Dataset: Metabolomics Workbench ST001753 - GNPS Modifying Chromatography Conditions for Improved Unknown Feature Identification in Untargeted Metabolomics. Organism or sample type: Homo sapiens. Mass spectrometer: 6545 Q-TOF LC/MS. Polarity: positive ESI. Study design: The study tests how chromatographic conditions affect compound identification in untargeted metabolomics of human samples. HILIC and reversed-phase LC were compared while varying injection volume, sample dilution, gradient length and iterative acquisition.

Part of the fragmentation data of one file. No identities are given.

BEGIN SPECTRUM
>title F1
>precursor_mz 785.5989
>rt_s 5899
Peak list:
184.0723: 1.00
785.5883: 0.19
598.4828: 0.11
175.1503: 0.08
464.3842: 0.04
END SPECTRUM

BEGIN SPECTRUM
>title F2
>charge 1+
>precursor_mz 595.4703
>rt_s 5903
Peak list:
205.1568: 1.00
595.4715: 0.95
467.7487: 0.93
119.0830: 0.67
69.0709: 0.47
85.0624: 0.45
253.1608: 0.44
439.2772: 0.43
241.1905: 0.42
393.0139: 0.31
81.0684: 0.30
512.7967: 0.29
539.2258: 0.25
468.7399: 0.25
311.2584: 0.12
506.5837: 0.12
513.4727: 0.07
467.8293: 0.06
119.1117: 0.04
END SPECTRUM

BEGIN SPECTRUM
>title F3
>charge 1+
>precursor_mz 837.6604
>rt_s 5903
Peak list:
837.6617: 1.00
577.5153: 0.15
46.0656: 0.13
551.4989: 0.08
149.0697: 0.07
303.1893: 0.05
206.0179: 0.04
233.1881: 0.04
86.0979: 0.04
184.0686: 0.04
778.6060: 0.04
521.4620: 0.03
779.5935: 0.03
155.0052: 0.03
113.0948: 0.03
199.8057: 0.02
627.5306: 0.02
549.4814: 0.02
435.3560: 0.02
623.8220: 0.02
784.6871: 0.02
664.4783: 0.02
END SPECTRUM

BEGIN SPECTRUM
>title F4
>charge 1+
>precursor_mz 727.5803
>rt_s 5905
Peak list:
727.5759: 1.00
60.0810: 0.12
61.0404: 0.11
471.3374: 0.05
359.2184: 0.05
445.3182: 0.05
664.4001: 0.05
179.0728: 0.04
381.3123: 0.04
152.1459: 0.04
686.4330: 0.04
345.2787: 0.04
507.5357: 0.03
506.3529: 0.03
359.7513: 0.03
338.2756: 0.02
369.3455: 0.02
191.1749: 0.02
385.2646: 0.02
668.4777: 0.02
646.9749: 0.02
659.2716: 0.02
END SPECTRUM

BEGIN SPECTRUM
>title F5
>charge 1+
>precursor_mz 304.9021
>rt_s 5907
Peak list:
198.8757: 1.00
168.8670: 0.85
90.9760: 0.72
154.8876: 0.34
152.8720: 0.33
96.9362: 0.31
98.9515: 0.24
186.8748: 0.22
132.9818: 0.21
254.8634: 0.20
245.1856: 0.20
214.8756: 0.19
105.0695: 0.19
99.0427: 0.19
180.8660: 0.18
212.2308: 0.18
200.8558: 0.17
164.8715: 0.16
128.9639: 0.15
228.8856: 0.14
199.8742: 0.11
184.8954: 0.11
END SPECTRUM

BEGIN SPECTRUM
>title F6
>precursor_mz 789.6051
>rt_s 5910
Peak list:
789.6046: 1.00
184.0712: 0.49
533.4224: 0.10
357.1390: 0.09
121.0528: 0.09
75.0985: 0.08
507.3987: 0.08
730.4706: 0.08
628.5333: 0.08
375.1407: 0.07
686.2547: 0.07
369.3455: 0.06
464.3816: 0.06
714.4610: 0.06
605.5501: 0.05
315.0826: 0.05
731.4754: 0.04
207.0119: 0.04
621.4720: 0.04
97.1023: 0.04
654.6093: 0.04
615.4987: 0.03
END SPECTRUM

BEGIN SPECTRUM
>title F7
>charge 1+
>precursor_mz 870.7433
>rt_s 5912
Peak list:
853.7286: 1.00
573.4805: 0.66
261.2231: 0.60
184.0728: 0.57
575.4982: 0.54
590.2802: 0.50
599.5037: 0.37
337.2672: 0.36
559.4626: 0.28
573.4525: 0.28
576.4982: 0.27
585.4476: 0.26
470.4019: 0.25
437.3756: 0.24
395.0123: 0.24
835.6832: 0.23
854.7202: 0.23
601.5210: 0.23
137.1282: 0.22
597.4728: 0.22
571.4730: 0.21
229.1907: 0.21
END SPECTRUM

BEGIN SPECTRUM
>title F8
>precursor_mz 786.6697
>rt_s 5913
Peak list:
184.0723: 1.00
100.1122: 0.89
185.0733: 0.06
369.3444: 0.06
603.5297: 0.05
770.0106: 0.04
121.1003: 0.04
601.4934: 0.04
153.1268: 0.03
END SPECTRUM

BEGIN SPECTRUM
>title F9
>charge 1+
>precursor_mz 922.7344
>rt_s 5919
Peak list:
922.7305: 1.00
184.0723: 0.62
561.4838: 0.11
789.9725: 0.09
226.9492: 0.08
45.0345: 0.08
545.9595: 0.07
613.4816: 0.06
111.9735: 0.05
590.4807: 0.05
882.9648: 0.05
890.6837: 0.05
637.3538: 0.04
832.6492: 0.04
100.1091: 0.04
166.0599: 0.04
605.4686: 0.04
494.3263: 0.03
534.3956: 0.03
879.6876: 0.03
667.5359: 0.03
887.7065: 0.03
END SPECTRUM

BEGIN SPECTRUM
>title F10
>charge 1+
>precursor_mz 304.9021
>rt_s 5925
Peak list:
168.8669: 1.00
198.8791: 0.41
90.9780: 0.20
96.9365: 0.15
88.9768: 0.14
119.0854: 0.14
254.8650: 0.12
92.0576: 0.12
228.8891: 0.11
227.8772: 0.11
58.9600: 0.11
164.8738: 0.11
184.8804: 0.10
172.8599: 0.10
272.9907: 0.08
281.8005: 0.08
214.2135: 0.07
210.8728: 0.06
289.1449: 0.06
169.8663: 0.06
142.9428: 0.05
245.1906: 0.05
END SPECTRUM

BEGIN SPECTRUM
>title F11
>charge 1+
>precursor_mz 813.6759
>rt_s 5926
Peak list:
184.0718: 1.00
729.4797: 0.24
206.0182: 0.08
185.0710: 0.08
628.5518: 0.07
476.3823: 0.06
531.4031: 0.06
291.1898: 0.05
142.1207: 0.05
142.0680: 0.05
578.4989: 0.05
660.4111: 0.05
529.3664: 0.04
585.3845: 0.04
631.5090: 0.04
230.0122: 0.03
728.4727: 0.03
795.6445: 0.03
END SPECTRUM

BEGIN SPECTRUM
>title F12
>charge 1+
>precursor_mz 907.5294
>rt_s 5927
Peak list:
907.5253: 1.00
578.5189: 0.40
577.5184: 0.30
615.4967: 0.29
616.4987: 0.24
493.3877: 0.21
590.4833: 0.20
872.7376: 0.17
494.3917: 0.16
286.9883: 0.15
589.4800: 0.15
533.4180: 0.13
534.4177: 0.13
508.4071: 0.11
611.4591: 0.08
507.3989: 0.07
467.3690: 0.07
468.3795: 0.06
184.0698: 0.06
313.2699: 0.05
99.0809: 0.05
259.2018: 0.05
END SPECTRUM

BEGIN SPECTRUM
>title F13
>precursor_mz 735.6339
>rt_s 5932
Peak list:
576.5050: 1.00
74.0961: 0.84
461.3601: 0.40
462.3615: 0.35
575.5016: 0.29
437.3609: 0.27
438.3647: 0.19
263.2370: 0.19
184.0712: 0.18
137.1289: 0.16
100.1147: 0.14
440.3806: 0.10
735.6258: 0.10
239.2421: 0.09
575.4370: 0.09
489.3799: 0.07
468.4112: 0.07
434.3293: 0.07
313.2741: 0.06
335.1184: 0.06
602.5182: 0.05
238.1788: 0.05
END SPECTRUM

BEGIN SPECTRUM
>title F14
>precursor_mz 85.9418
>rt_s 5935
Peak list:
57.9346: 1.00
44.0136: 0.97
57.9414: 0.94
56.9345: 0.83
43.0534: 0.26
END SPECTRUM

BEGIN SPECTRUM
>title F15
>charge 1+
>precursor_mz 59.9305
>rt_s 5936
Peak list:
59.9305: 1.00
44.0498: 0.70
43.0181: 0.23
45.0584: 0.15
58.0656: 0.03
END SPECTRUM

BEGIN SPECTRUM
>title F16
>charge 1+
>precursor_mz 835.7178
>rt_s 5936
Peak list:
184.0725: 1.00
835.7116: 0.81
536.4366: 0.68
538.4556: 0.65
562.4587: 0.61
522.4582: 0.61
86.0591: 0.57
776.5809: 0.51
521.4600: 0.50
618.5137: 0.46
489.3965: 0.33
561.4379: 0.32
173.0207: 0.31
617.5064: 0.28
564.4657: 0.27
592.4919: 0.24
121.0978: 0.23
676.5436: 0.22
97.0970: 0.22
776.5363: 0.21
818.6847: 0.18
590.4938: 0.18
END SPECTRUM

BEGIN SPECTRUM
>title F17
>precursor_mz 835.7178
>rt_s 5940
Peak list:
522.4572: 1.00
592.5013: 0.68
562.4573: 0.58
184.0720: 0.58
523.4557: 0.46
86.0612: 0.45
521.4579: 0.43
535.4302: 0.39
561.4453: 0.38
279.2289: 0.36
590.4756: 0.34
58.0747: 0.32
618.5173: 0.29
536.4415: 0.29
575.5116: 0.27
86.0986: 0.24
563.4658: 0.23
564.4639: 0.22
538.4590: 0.22
476.3828: 0.20
772.7883: 0.20
734.4892: 0.20
END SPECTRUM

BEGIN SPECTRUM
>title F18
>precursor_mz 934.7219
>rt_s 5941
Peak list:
934.7159: 1.00
605.5390: 0.11
616.4987: 0.11
604.5301: 0.08
617.5106: 0.08
615.4911: 0.06
520.4376: 0.06
283.0207: 0.05
899.7559: 0.05
60.0549: 0.05
494.3842: 0.04
498.3944: 0.04
634.4467: 0.04
81.0694: 0.04
221.1862: 0.04
800.0273: 0.04
603.5314: 0.03
295.2184: 0.03
603.4658: 0.03
674.5231: 0.03
535.4286: 0.03
577.5184: 0.03
END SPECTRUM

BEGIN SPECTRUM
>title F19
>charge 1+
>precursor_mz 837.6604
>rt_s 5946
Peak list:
837.6628: 1.00
184.0703: 0.25
523.4696: 0.19
46.0656: 0.19
98.1032: 0.19
207.9977: 0.18
114.0907: 0.12
575.4869: 0.11
313.2678: 0.10
593.5062: 0.10
549.4888: 0.10
88.0602: 0.10
522.4583: 0.09
587.4888: 0.08
599.4409: 0.08
547.4723: 0.08
654.5353: 0.06
519.4424: 0.06
654.6240: 0.06
535.4361: 0.06
577.5043: 0.06
701.5512: 0.06
END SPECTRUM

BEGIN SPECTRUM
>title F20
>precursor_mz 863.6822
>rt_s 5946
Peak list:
863.6747: 1.00
603.5337: 0.97
604.5375: 0.18
572.4794: 0.15
828.7177: 0.10
448.3980: 0.07
95.0852: 0.06
215.1775: 0.06
551.4866: 0.05
313.2723: 0.05
578.5244: 0.05
317.2031: 0.05
547.4602: 0.05
161.1265: 0.04
97.1021: 0.04
337.2746: 0.04
85.0560: 0.04
281.8226: 0.04
548.4608: 0.03
339.2835: 0.03
81.0686: 0.03
233.1838: 0.03
END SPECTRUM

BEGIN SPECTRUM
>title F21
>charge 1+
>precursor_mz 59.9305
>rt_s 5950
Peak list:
59.9307: 1.00
44.0500: 0.60
45.0576: 0.22
42.0338: 0.07
43.0309: 0.05
END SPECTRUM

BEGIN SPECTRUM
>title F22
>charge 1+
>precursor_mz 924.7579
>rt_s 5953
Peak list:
889.7255: 1.00
184.0721: 0.91
327.1910: 0.58
331.2338: 0.40
597.4774: 0.34
277.2042: 0.33
762.6053: 0.33
249.0677: 0.29
622.4468: 0.29
74.0960: 0.29
575.5096: 0.28
549.5036: 0.27
449.3328: 0.26
588.5145: 0.25
47.0691: 0.25
633.4739: 0.25
823.6876: 0.24
203.1746: 0.24
561.4877: 0.23
185.1274: 0.23
622.4985: 0.23
542.9883: 0.21
END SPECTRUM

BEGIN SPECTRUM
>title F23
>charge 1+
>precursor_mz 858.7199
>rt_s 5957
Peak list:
184.0745: 1.00
858.7230: 0.53
549.4840: 0.49
599.4925: 0.47
283.0155: 0.43
275.1996: 0.38
562.4582: 0.37
613.4782: 0.35
109.1037: 0.32
133.0997: 0.32
559.4302: 0.31
341.3051: 0.30
585.4492: 0.29
587.4678: 0.28
547.4681: 0.25
317.2456: 0.23
575.4917: 0.23
603.5410: 0.21
561.4510: 0.20
577.5141: 0.18
206.0213: 0.17
563.5090: 0.16
END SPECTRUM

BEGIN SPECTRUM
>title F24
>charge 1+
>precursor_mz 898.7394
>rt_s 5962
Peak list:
184.0714: 1.00
74.0961: 0.39
587.4619: 0.32
583.4653: 0.31
219.1126: 0.26
86.0950: 0.17
563.4959: 0.15
309.2197: 0.14
613.4860: 0.13
880.7159: 0.13
622.4811: 0.13
574.4863: 0.12
562.4102: 0.12
249.1577: 0.11
211.1445: 0.11
881.7512: 0.11
573.4745: 0.11
866.6917: 0.10
601.4707: 0.09
863.7051: 0.09
560.2328: 0.09
172.0337: 0.08
END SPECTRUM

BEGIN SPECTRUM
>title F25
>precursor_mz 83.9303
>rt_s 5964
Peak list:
51.9402: 1.00
55.0552: 0.43
49.2576: 0.07
55.0787: 0.05
END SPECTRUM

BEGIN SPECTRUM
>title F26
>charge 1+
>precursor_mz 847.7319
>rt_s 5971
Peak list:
847.7295: 1.00
624.5072: 0.18
325.2353: 0.17
780.5633: 0.16
93.0682: 0.12
57.0677: 0.12
563.4618: 0.10
184.0723: 0.10
830.6808: 0.10
561.4890: 0.09
519.4408: 0.08
549.4799: 0.08
465.3705: 0.08
617.5046: 0.08
240.1400: 0.07
745.4392: 0.07
463.8151: 0.07
550.4406: 0.07
535.4713: 0.06
609.5203: 0.06
526.3823: 0.06
829.7112: 0.06
END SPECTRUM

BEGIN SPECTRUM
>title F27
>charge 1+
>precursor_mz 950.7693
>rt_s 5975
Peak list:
575.5020: 1.00
109.1009: 0.65
915.7358: 0.59
351.2878: 0.54
617.5087: 0.50
365.2904: 0.48
882.6968: 0.44
674.4496: 0.39
253.1163: 0.38
804.5569: 0.35
910.5301: 0.34
647.4904: 0.30
599.4947: 0.29
601.5010: 0.29
651.5464: 0.25
506.3591: 0.24
932.7661: 0.23
325.2127: 0.22
287.2486: 0.22
237.1806: 0.21
577.5038: 0.21
493.3904: 0.20
END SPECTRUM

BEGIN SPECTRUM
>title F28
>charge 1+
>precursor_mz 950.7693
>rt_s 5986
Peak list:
575.5052: 1.00
391.2780: 0.59
305.1872: 0.48
915.7327: 0.43
573.4791: 0.43
605.4815: 0.41
89.1129: 0.41
88.1103: 0.34
599.4971: 0.33
601.5149: 0.33
880.7393: 0.31
311.2201: 0.30
149.1293: 0.29
677.4655: 0.26
932.7873: 0.24
800.4399: 0.24
635.5000: 0.23
325.2154: 0.23
915.6817: 0.22
618.5117: 0.20
901.5533: 0.20
187.1055: 0.20
END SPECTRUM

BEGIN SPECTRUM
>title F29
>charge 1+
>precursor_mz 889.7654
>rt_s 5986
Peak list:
854.7324: 1.00
629.5466: 0.70
598.4915: 0.17
630.5537: 0.14
259.2044: 0.13
578.5211: 0.13
572.4719: 0.12
317.2089: 0.08
855.7316: 0.07
260.2090: 0.07
233.1889: 0.06
577.5140: 0.06
836.7151: 0.06
571.4762: 0.06
591.5239: 0.06
81.0701: 0.05
574.4791: 0.05
381.0475: 0.05
606.4791: 0.05
576.5068: 0.05
215.1800: 0.04
341.3093: 0.04
END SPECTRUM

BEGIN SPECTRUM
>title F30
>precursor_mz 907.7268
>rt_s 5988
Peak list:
907.7217: 1.00
630.5555: 0.12
286.9907: 0.08
608.4816: 0.08
634.5052: 0.07
611.4568: 0.05
200.9520: 0.05
625.5120: 0.05
86.0973: 0.04
204.1455: 0.04
275.1999: 0.04
629.5374: 0.04
609.4969: 0.04
613.4668: 0.04
187.1461: 0.03
556.2505: 0.03
171.0995: 0.03
890.7546: 0.03
651.4525: 0.03
631.4845: 0.03
651.2607: 0.03
340.2891: 0.03
END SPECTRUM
